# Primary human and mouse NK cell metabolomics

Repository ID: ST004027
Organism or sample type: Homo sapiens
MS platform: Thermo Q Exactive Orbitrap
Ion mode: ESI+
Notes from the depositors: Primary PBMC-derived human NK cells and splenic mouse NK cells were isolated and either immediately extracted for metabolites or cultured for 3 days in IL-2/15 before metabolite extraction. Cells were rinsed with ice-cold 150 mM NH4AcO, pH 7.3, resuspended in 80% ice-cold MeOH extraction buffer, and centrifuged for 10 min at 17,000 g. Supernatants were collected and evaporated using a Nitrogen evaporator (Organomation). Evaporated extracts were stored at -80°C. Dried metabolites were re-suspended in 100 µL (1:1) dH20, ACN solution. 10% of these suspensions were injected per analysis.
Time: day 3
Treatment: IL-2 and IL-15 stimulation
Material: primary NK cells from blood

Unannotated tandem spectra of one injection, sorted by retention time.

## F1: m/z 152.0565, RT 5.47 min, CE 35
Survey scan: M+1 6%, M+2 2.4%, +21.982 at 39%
strong (>30%): 51.162 58.096 64.817 66.571 77.388 78.569 85.600 87.267 109.066 126.092

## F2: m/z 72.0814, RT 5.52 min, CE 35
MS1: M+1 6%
strong (>30%): 72.081
medium (5-30%): 57.058
weak (<5%): 56.050

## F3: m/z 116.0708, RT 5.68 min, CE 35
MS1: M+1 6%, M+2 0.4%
strong (>30%): 70.066 116.071

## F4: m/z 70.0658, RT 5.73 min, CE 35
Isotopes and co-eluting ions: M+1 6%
strong (>30%): 70.066
weak (<5%): 68.050

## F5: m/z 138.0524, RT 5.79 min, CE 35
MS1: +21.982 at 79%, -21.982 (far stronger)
strong (>30%): 56.966 65.343 67.141 85.003 92.419 111.055 111.230 117.699 128.272

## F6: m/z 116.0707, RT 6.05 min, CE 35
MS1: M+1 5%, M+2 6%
strong (>30%): 70.066 116.071

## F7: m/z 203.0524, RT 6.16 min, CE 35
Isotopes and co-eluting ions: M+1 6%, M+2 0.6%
strong (>30%): 203.053
weak (<5%): 52.072 70.066 74.940 112.113 128.954 168.056 177.984

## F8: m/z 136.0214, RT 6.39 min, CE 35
strong (>30%): 101.055

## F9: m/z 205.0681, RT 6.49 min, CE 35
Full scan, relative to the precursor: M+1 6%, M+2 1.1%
strong (>30%): 205.068
medium (5-30%): 149.024
weak (<5%): 141.075 169.176

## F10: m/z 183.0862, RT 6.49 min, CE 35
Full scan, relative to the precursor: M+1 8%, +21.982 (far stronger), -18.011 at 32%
strong (>30%): 52.651 58.292 86.097 108.193 125.000 143.031
medium (5-30%): 54.485 67.448

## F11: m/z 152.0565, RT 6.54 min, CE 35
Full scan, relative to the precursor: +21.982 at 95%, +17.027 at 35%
strong (>30%): 50.258 50.697 118.034 126.092

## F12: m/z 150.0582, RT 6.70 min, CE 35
strong (>30%): 56.050 85.906 104.054 114.138 132.102 133.032 150.055
